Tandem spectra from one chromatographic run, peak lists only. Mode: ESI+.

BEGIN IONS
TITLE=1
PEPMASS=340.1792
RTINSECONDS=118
110.071 100
123.062 13
130.047 13
147.074 24
155.091 35
181.000 14
205.068 16
233.105 23
244.130 16
249.098 25
260.114 25
266.122 27
271.073 14
271.182 13
287.124 16
289.117 14
305.136 23
323.148 38
END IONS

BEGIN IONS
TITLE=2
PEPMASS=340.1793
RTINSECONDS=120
110.070 100
120.081 23
147.076 32
155.091 57
163.093 16
227.108 16
244.128 17
246.094 16
249.101 36
253.061 20
254.072 16
260.112 18
266.125 41
287.128 33
288.112 29
305.132 17
323.141 31
324.139 15
END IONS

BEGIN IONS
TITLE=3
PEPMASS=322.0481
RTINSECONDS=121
118.063 18
121.080 13
153.987 11
159.089 19
186.008 19
197.974 12
215.030 26
227.986 18
230.000 30
231.022 12
241.028 15
245.994 58
248.009 14
260.010 88
278.023 99
290.025 58
308.032 100
322.048 59
END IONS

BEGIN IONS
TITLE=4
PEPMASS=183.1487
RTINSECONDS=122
77.041 16
95.974 12
97.968 100
100.932 18
105.033 11
110.084 14
113.931 12
113.963 15
116.972 16
118.941 26
119.049 14
124.894 11
126.964 13
130.024 11
134.099 12
134.982 11
135.091 12
136.952 12
END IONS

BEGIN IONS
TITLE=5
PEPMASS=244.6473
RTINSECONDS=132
84.081 30
96.080 6
103.055 28
105.070 6
110.069 8
120.080 100
121.065 8
121.083 11
129.103 14
130.086 39
147.113 16
154.071 13
167.085 6
198.135 7
217.134 7
226.111 6
226.153 7
228.099 7
END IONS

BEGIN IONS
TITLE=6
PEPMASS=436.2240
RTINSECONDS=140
84.081 7
110.071 17
129.103 24
130.053 8
138.053 11
147.074 7
152.032 8
169.058 8
211.105 18
226.117 7
244.130 6
290.148 9
308.157 100
309.159 20
391.195 72
392.197 12
419.190 20
420.194 7
END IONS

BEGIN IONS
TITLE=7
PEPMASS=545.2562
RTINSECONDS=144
86.096 10
129.101 9
133.059 9
147.078 7
175.071 9
185.092 22
187.107 13
199.108 11
203.066 12
213.087 28
215.139 21
227.104 10
230.113 100
231.115 11
235.091 8
244.129 10
332.145 20
344.184 9
END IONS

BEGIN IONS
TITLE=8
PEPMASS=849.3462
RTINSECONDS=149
203.101 19
217.081 30
229.154 100
231.099 28
242.150 30
244.128 33
245.076 71
262.103 37
263.068 17
332.145 36
358.159 27
375.186 48
475.167 17
491.215 19
588.251 20
619.257 17
716.311 17
849.344 81
END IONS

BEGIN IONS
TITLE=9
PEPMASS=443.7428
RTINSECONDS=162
110.071 19
130.049 7
155.092 8
166.061 17
169.134 9
183.149 9
207.124 11
208.109 7
217.118 70
235.120 100
236.121 13
266.125 12
273.162 7
276.109 9
294.119 10
314.171 29
363.177 35
391.172 17
END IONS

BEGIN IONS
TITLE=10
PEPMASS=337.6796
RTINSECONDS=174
84.044 10
115.086 5
119.048 5
130.050 60
131.052 5
136.075 65
137.078 4
143.118 69
144.121 6
147.077 65
148.079 5
171.112 11
227.103 28
233.128 60
234.133 7
244.129 100
245.133 8
261.123 13
END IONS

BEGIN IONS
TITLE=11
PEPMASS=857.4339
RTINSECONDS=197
155.083 6
186.124 6
229.157 6
230.113 8
284.126 61
285.128 9
369.214 17
397.210 51
398.212 11
468.283 7
496.278 28
497.281 8
611.307 8
643.332 100
644.334 34
645.336 9
710.377 6
857.434 16
END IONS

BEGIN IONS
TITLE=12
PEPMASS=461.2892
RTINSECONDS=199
101.070 5
110.071 18
120.081 7
157.098 28
169.134 6
178.135 8
183.151 9
197.129 5
205.102 12
215.140 6
223.155 18
229.156 100
230.158 11
245.130 6
251.151 14
263.140 30
360.192 15
361.195 5
END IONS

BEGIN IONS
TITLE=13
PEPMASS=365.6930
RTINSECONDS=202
84.044 7
86.097 5
110.071 7
120.080 26
129.103 5
143.119 4
155.082 8
184.108 4
201.124 6
212.105 6
217.134 100
218.137 16
233.165 8
245.128 60
246.131 8
284.125 6
358.212 14
359.215 5
END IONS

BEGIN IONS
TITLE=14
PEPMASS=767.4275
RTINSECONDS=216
183.149 42
184.107 17
211.144 65
212.103 88
213.104 18
229.154 30
230.112 24
244.129 36
245.115 27
328.223 94
329.224 23
358.211 27
394.245 16
422.240 41
539.318 100
540.322 31
765.385 15
767.428 15
END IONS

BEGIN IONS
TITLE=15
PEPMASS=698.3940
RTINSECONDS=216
120.080 18
183.149 24
198.124 19
211.144 20
217.131 24
226.118 87
229.154 22
244.129 20
245.129 23
300.193 25
337.224 27
339.202 30
365.219 29
454.265 100
455.267 25
468.245 38
581.329 20
698.395 68
END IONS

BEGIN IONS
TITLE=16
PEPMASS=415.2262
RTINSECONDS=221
84.044 5
86.096 4
118.086 5
120.080 15
183.112 5
199.108 12
217.133 100
218.136 18
227.102 11
229.118 8
233.164 9
245.129 70
246.131 12
261.160 4
344.182 4
358.212 21
359.216 7
375.239 10
END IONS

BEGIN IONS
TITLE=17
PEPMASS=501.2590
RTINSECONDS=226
120.080 12
136.076 20
155.082 48
183.091 13
183.150 37
184.076 29
213.087 32
217.133 17
229.098 55
230.114 100
231.116 13
233.128 22
240.171 13
245.128 17
252.135 16
261.123 20
337.223 25
365.219 12
END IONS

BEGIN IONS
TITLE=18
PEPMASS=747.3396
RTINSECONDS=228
129.102 6
130.086 3
147.113 14
183.149 3
217.133 4
226.155 15
229.155 3
232.064 8
244.166 100
245.169 12
260.059 4
329.117 5
357.113 28
358.115 5
391.234 3
488.286 4
504.180 4
747.340 83
END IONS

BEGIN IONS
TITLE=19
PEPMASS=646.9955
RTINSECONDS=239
110.072 54
120.080 69
183.149 51
208.072 41
211.144 38
212.140 33
215.138 61
217.080 34
226.118 62
229.155 53
235.118 41
266.124 47
278.149 40
321.155 35
331.160 61
363.178 48
419.719 38
428.215 100
END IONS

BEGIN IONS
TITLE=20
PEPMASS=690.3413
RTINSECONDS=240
120.080 53
183.148 42
195.113 38
211.144 30
213.123 45
215.139 37
217.083 41
226.118 44
229.155 71
244.130 50
245.128 27
278.148 31
323.173 31
331.162 53
395.227 30
428.213 100
429.214 28
485.240 37
END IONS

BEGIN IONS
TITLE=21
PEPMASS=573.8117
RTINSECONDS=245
120.080 6
171.149 49
172.152 6
187.106 6
199.144 16
217.133 16
229.155 10
245.128 9
342.180 6
344.181 6
425.210 11
426.217 30
426.718 16
455.265 7
474.745 100
475.245 48
475.745 16
476.247 7
END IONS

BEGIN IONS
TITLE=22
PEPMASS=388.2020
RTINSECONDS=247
120.081 50
171.150 100
177.108 63
183.095 52
188.041 44
205.132 76
251.121 38
263.113 37
282.078 37
300.104 66
311.140 54
318.114 44
320.652 40
360.166 38
360.675 38
368.670 86
369.173 43
386.179 60
END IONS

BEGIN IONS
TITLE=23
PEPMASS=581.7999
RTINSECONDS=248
120.081 45
129.104 41
136.075 54
171.150 92
183.151 93
211.145 54
215.142 49
217.136 74
229.159 80
245.130 47
263.142 72
342.241 43
360.194 79
523.261 39
532.262 79
532.763 67
580.277 66
581.801 100
END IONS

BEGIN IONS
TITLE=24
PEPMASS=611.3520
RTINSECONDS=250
120.081 10
169.135 14
195.115 6
197.130 34
217.136 6
227.104 7
229.157 6
244.131 5
245.116 100
246.119 8
296.199 21
342.183 18
355.164 8
395.266 13
427.272 8
455.267 11
555.334 6
583.327 17
END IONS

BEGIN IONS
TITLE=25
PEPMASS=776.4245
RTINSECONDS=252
169.133 12
197.128 13
229.156 8
230.114 23
245.114 100
246.117 13
296.196 19
331.162 12
342.180 9
355.161 8
455.265 11
472.292 8
583.324 27
584.325 11
626.349 10
707.409 9
725.417 14
726.425 8
END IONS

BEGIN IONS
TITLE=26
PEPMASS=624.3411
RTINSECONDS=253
167.080 3
169.133 8
197.128 10
212.103 8
229.154 25
245.115 3
281.148 7
296.195 5
309.145 4
331.954 4
393.969 4
455.988 3
475.993 4
477.990 7
540.005 16
541.007 3
558.015 5
622.029 100
END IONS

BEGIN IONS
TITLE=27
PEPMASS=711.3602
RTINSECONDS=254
183.149 29
195.112 30
211.145 29
212.103 21
212.138 24
215.138 26
226.119 39
229.155 60
230.113 33
244.130 35
245.127 21
278.150 45
323.170 25
326.209 44
331.159 32
428.215 100
429.217 36
673.333 37
END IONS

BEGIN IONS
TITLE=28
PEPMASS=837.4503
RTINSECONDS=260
120.079 20
169.133 26
197.129 28
199.107 34
227.104 30
229.154 35
230.113 100
231.118 20
244.129 30
245.115 16
296.196 40
298.178 20
314.171 17
326.205 20
331.162 41
342.182 21
344.180 61
440.252 16
END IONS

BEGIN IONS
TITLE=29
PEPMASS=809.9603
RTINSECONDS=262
126.054 6
183.147 5
195.111 7
200.139 7
215.141 7
229.155 6
230.114 8
244.127 6
245.126 5
263.139 47
264.142 8
326.203 5
344.180 4
360.191 100
361.195 25
409.242 7
620.346 5
639.350 5
END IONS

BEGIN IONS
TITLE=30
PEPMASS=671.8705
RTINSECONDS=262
120.080 6
169.133 78
170.136 11
171.148 8
197.128 100
198.130 16
199.109 6
227.102 6
229.118 6
229.153 10
296.196 74
297.200 13
344.181 17
367.267 10
389.251 8
395.264 16
474.741 6
671.868 9
END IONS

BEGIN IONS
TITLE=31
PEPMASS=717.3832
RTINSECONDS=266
169.133 33
197.126 11
217.131 9
245.113 100
246.115 12
292.127 12
310.138 25
342.178 22
381.211 29
409.205 50
410.208 13
455.262 18
480.279 13
508.272 30
509.275 10
583.319 37
584.324 12
607.338 9
END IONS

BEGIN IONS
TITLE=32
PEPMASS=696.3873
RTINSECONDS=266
120.079 12
155.117 9
195.111 10
197.128 8
200.138 54
217.132 10
228.132 15
245.112 100
246.116 12
308.196 9
342.179 23
427.268 9
455.264 16
472.291 8
537.299 8
583.320 28
584.325 10
638.345 14
END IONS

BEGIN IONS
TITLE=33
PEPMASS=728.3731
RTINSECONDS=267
169.132 49
197.128 25
211.142 20
213.083 19
227.104 19
229.152 22
230.111 26
245.112 100
263.132 20
292.129 20
310.139 27
342.179 25
381.210 42
409.204 47
480.277 19
508.271 24
537.303 18
583.315 23
END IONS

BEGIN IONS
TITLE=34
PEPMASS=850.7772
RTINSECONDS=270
173.128 46
183.148 16
198.124 17
200.138 20
201.120 18
226.116 48
229.153 28
243.109 15
245.112 100
246.114 15
326.206 22
340.158 67
425.251 16
453.243 32
454.245 18
522.256 15
783.734 17
784.080 17
END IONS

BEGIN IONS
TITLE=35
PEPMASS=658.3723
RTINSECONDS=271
86.094 13
98.059 12
120.080 22
129.100 16
148.059 15
183.147 13
195.110 13
211.139 23
217.131 15
227.101 16
229.155 18
230.113 15
243.133 12
245.112 100
263.132 14
343.184 15
486.274 15
583.315 22
END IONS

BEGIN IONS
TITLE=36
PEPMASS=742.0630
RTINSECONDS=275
86.096 13
141.101 14
155.116 16
183.112 23
183.149 34
184.154 14
200.141 100
201.142 23
211.144 15
215.142 15
228.133 20
229.152 14
325.189 13
326.207 15
537.300 17
666.022 32
666.354 25
666.689 20
END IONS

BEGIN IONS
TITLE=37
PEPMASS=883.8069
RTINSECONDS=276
115.086 40
173.128 50
198.124 25
199.107 24
226.117 78
227.104 31
229.154 27
230.112 25
340.160 100
344.181 78
345.182 31
425.250 42
453.249 39
583.321 30
653.357 28
816.767 23
817.100 24
817.440 22
END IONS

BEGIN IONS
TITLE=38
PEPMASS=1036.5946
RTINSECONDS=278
199.108 9
227.101 36
229.115 18
245.111 14
247.126 10
338.134 9
342.181 9
344.181 100
345.183 21
346.188 9
455.266 12
472.240 12
583.320 18
584.328 12
751.434 13
926.491 23
927.503 15
928.497 13
END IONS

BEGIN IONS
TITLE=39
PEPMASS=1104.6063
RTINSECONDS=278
227.102 68
229.117 28
230.111 34
244.128 31
344.182 95
345.181 32
409.240 27
454.227 34
472.237 28
583.322 35
584.321 31
638.350 28
926.490 31
948.479 28
990.547 96
991.047 74
991.554 100
992.052 33
END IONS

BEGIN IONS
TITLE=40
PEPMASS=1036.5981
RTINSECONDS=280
129.102 8
199.106 9
227.102 23
229.115 9
245.118 8
308.200 10
342.177 8
344.181 100
345.182 20
360.192 8
454.227 8
455.266 12
456.268 9
583.320 26
585.325 9
638.355 15
926.503 26
927.501 17
END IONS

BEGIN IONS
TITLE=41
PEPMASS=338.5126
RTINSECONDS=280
84.042 8
84.080 27
110.070 100
120.081 16
129.101 8
130.084 29
139.121 9
147.113 20
182.107 8
195.111 12
217.128 8
226.122 9
227.139 8
240.133 8
244.166 42
245.171 8
266.161 8
274.149 8
END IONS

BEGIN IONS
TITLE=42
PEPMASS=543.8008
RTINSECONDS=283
116.071 41
120.053 38
129.103 27
136.074 42
138.126 69
155.082 32
183.150 30
188.143 53
217.133 25
229.155 64
230.159 23
245.128 31
261.132 26
284.163 37
285.195 100
313.185 26
475.217 23
541.338 59
END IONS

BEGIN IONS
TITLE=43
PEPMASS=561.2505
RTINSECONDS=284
86.098 29
87.053 29
110.070 38
129.101 43
136.074 29
147.113 25
172.110 23
227.102 42
229.152 22
310.151 23
394.195 30
430.188 35
441.216 29
475.736 24
525.262 67
525.764 58
527.239 22
561.252 100
END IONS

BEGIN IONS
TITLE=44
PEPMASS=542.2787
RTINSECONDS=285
116.069 39
136.075 59
137.077 41
138.127 47
155.082 37
183.149 67
187.106 32
213.086 63
229.156 100
233.135 37
245.126 36
251.147 33
261.132 44
285.196 74
312.162 43
358.186 61
367.159 36
447.218 41
END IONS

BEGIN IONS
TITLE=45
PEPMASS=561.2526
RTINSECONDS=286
129.104 59
136.078 35
229.152 42
244.125 31
255.146 42
272.129 48
301.148 27
394.197 51
394.696 35
416.125 28
441.213 54
441.718 33
498.725 46
499.225 29
511.722 28
525.261 100
525.759 44
561.252 100
END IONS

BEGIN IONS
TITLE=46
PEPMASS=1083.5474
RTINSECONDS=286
183.149 9
213.121 9
229.155 11
245.120 10
312.153 13
326.203 10
334.157 10
365.216 26
455.251 10
475.223 9
577.299 9
609.328 17
659.373 9
676.364 13
719.339 9
720.331 12
1056.547 14
1083.547 100
END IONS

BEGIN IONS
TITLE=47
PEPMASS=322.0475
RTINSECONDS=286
84.964 21
105.068 17
110.071 15
127.013 14
167.014 17
197.971 13
215.033 14
215.996 14
229.997 21
245.996 30
248.009 22
260.011 55
261.001 12
278.021 100
290.018 50
291.023 26
308.032 60
322.048 34
END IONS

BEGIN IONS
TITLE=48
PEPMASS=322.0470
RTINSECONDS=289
110.068 15
120.076 12
130.064 18
153.983 17
186.006 13
202.121 12
213.967 13
215.032 13
218.064 15
243.988 11
245.996 23
248.010 13
250.159 17
260.012 63
278.021 71
290.020 61
308.031 100
322.046 24
END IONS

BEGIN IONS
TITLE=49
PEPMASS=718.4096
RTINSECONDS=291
84.045 14
86.095 17
116.070 16
120.083 15
129.101 25
131.089 13
201.167 13
229.156 51
230.115 15
230.152 13
320.192 14
326.205 100
327.209 18
365.222 41
366.214 17
383.228 13
393.221 16
490.268 13
END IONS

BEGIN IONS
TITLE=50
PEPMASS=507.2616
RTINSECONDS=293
110.071 35
120.082 19
129.103 22
136.077 14
147.117 14
154.155 13
156.075 18
172.097 15
181.091 19
217.132 18
226.157 15
229.154 15
274.159 21
292.013 12
330.013 13
385.351 13
438.177 19
505.334 100
END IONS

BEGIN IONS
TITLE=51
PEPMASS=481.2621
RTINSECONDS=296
86.093 10
110.073 12
112.089 9
120.084 9
136.075 10
137.081 10
146.058 9
161.096 13
167.119 11
188.070 32
190.058 11
205.099 15
214.067 10
251.133 9
288.101 10
348.162 9
355.188 12
481.260 100
END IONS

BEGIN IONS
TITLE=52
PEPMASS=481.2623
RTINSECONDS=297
110.069 14
120.078 10
129.103 15
130.068 8
131.050 8
151.058 11
188.073 27
209.098 12
229.152 9
285.071 11
287.117 10
292.098 9
313.161 8
321.046 11
345.675 9
352.146 8
400.233 9
481.261 100
END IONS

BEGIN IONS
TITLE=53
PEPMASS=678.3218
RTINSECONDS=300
96.079 7
116.069 7
120.079 6
129.102 11
183.150 53
184.153 11
211.143 53
212.151 7
215.137 9
229.156 16
240.040 8
325.128 100
326.131 14
326.209 31
353.122 27
354.126 10
398.217 8
450.179 11
END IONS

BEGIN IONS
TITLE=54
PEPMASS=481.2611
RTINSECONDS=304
94.042 9
110.069 19
126.132 8
129.101 9
149.929 9
167.090 9
171.076 9
172.093 13
207.985 8
234.281 8
251.166 8
257.040 8
271.077 8
298.153 8
305.668 8
308.217 8
421.720 8
481.261 100
END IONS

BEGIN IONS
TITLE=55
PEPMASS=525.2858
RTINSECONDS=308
84.079 9
98.059 9
107.060 10
110.070 12
129.099 20
143.124 11
158.063 9
181.096 13
197.122 10
204.059 17
240.110 11
268.097 9
298.146 10
326.157 15
415.298 9
476.582 10
522.908 9
525.286 100
END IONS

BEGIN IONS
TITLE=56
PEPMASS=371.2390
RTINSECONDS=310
105.068 8
109.101 9
114.999 7
119.085 7
156.986 8
160.050 7
165.003 11
241.943 8
247.925 11
262.142 8
273.133 26
288.852 8
291.171 8
297.250 8
301.124 10
329.193 13
369.190 8
371.240 100
END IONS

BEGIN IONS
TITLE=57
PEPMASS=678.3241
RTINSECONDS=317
110.070 6
116.070 13
183.148 64
184.152 15
211.144 57
212.147 8
229.154 11
240.038 12
258.052 20
259.057 7
325.128 100
326.134 11
326.207 17
327.212 6
353.123 58
354.125 18
450.177 23
563.252 4
END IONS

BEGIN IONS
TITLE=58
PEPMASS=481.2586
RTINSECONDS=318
86.100 9
99.012 7
110.071 6
129.101 11
167.062 8
181.080 10
196.949 7
208.119 7
244.090 10
266.130 29
267.137 13
272.060 7
294.120 8
421.246 6
424.228 7
450.850 7
455.691 7
481.262 100
END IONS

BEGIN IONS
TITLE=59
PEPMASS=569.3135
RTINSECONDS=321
120.083 18
129.097 33
158.076 19
164.126 15
188.082 14
282.135 14
286.059 18
294.179 15
296.162 18
323.914 15
343.259 14
364.903 15
415.404 15
426.074 16
493.807 15
509.114 15
551.536 14
569.312 100
END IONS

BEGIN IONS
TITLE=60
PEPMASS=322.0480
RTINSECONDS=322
62.925 11
95.063 11
110.086 13
142.054 11
153.980 12
201.022 11
215.034 23
230.000 22
240.178 11
245.997 12
248.007 14
260.009 88
278.022 100
279.021 18
290.022 69
308.032 98
309.035 26
322.045 57
END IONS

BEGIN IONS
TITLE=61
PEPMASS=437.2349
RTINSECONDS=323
120.076 21
133.063 12
134.097 13
146.059 12
155.039 15
188.071 24
220.043 11
229.152 13
233.192 23
240.101 14
254.050 12
282.162 12
286.170 12
299.102 14
411.205 11
417.177 11
435.713 12
437.235 100
END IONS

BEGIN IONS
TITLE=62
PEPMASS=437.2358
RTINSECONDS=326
84.041 15
91.057 11
110.072 24
116.074 10
126.067 9
130.083 8
159.105 9
166.090 9
219.978 8
221.999 9
229.125 8
248.141 9
252.990 11
253.161 9
280.951 8
301.181 10
324.155 9
437.236 100
END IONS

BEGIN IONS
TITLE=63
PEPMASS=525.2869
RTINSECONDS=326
82.948 8
110.073 30
127.092 10
162.054 9
188.144 9
197.165 15
234.089 11
252.181 8
254.099 12
276.167 9
280.192 8
302.158 9
303.123 11
330.096 13
339.172 12
361.682 9
459.357 8
525.289 100
END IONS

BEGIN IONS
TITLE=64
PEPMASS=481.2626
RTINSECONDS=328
86.061 12
86.097 12
146.124 10
158.087 11
172.096 13
179.061 10
183.104 10
244.967 10
263.134 9
264.736 12
289.119 9
300.174 10
314.119 11
389.220 10
395.094 10
471.725 10
472.252 10
481.261 100
END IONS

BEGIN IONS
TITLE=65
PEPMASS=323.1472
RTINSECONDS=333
80.051 15
170.084 17
186.009 21
187.059 13
211.049 13
216.013 17
227.983 17
229.998 17
245.997 46
248.012 21
255.071 16
260.013 75
278.020 90
279.092 15
280.145 14
290.022 59
308.033 100
323.146 70
END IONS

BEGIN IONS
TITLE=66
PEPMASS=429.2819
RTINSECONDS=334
87.099 4
94.069 5
99.044 5
110.074 5
151.045 7
178.012 5
190.094 4
207.117 6
212.086 5
234.080 5
293.193 5
297.136 5
303.074 5
324.189 5
354.123 5
387.238 18
388.730 4
429.282 100
END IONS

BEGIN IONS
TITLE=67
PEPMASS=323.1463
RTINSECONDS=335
97.991 16
109.032 14
133.095 18
155.096 15
186.010 15
198.953 20
213.019 14
227.986 28
230.004 18
245.997 47
246.029 16
248.011 19
248.994 14
260.011 100
278.023 93
290.021 82
308.032 69
323.148 49
END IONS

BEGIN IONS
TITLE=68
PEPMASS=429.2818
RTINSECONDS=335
86.060 5
110.071 10
130.049 6
132.079 5
149.061 7
150.938 5
157.098 4
201.096 5
223.128 5
271.071 5
303.163 5
304.151 5
312.128 5
345.230 5
353.817 5
360.987 5
387.228 11
429.281 100
END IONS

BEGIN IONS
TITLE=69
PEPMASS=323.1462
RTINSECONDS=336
124.994 16
148.957 16
158.088 15
186.007 19
197.974 32
201.016 23
215.034 34
216.025 15
224.109 15
233.105 33
245.995 25
248.015 30
251.124 31
260.015 56
278.024 60
290.021 55
308.032 100
323.146 88
END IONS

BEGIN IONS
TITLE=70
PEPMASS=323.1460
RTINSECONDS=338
87.040 9
152.991 9
196.039 9
215.033 14
227.983 17
229.997 15
230.986 12
233.043 10
245.994 23
247.944 9
251.123 48
260.010 31
260.057 10
278.021 78
290.022 38
291.027 11
308.032 41
323.145 100
END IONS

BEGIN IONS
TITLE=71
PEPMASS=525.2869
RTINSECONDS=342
102.056 9
129.100 12
145.016 8
170.100 9
194.083 15
250.977 8
266.114 9
271.224 9
272.103 8
285.078 10
291.942 8
342.957 8
397.072 9
428.233 10
455.280 10
461.156 8
523.261 10
525.289 100
END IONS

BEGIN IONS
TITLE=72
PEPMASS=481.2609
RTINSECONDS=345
86.096 9
87.066 8
91.052 18
97.078 8
98.020 8
119.087 10
266.127 10
267.112 14
280.875 8
309.202 11
311.184 8
313.207 10
314.658 8
324.218 8
363.165 11
435.228 8
479.258 10
481.260 100
END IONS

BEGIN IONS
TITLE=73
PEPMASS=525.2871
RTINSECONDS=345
69.967 8
101.059 9
110.074 9
128.107 9
129.101 19
132.083 10
137.164 9
183.006 8
183.078 8
247.084 12
248.141 8
303.081 10
313.203 11
341.243 9
351.063 9
458.675 8
517.694 11
525.286 100
END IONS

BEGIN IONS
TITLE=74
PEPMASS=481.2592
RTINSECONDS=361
52.060 5
87.047 6
130.085 6
172.097 14
194.200 5
229.143 5
237.162 5
253.069 5
254.102 10
265.128 5
287.081 5
323.159 6
325.067 6
333.943 5
334.823 5
428.720 5
459.467 6
481.261 100
END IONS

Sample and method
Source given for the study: environmental samples
Instrument: maXis
Preparation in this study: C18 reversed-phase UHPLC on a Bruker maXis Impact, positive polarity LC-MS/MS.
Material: bacterial isolate
Setting: cave
Title: Cave Bacteria Metabolic Profiling
Accession: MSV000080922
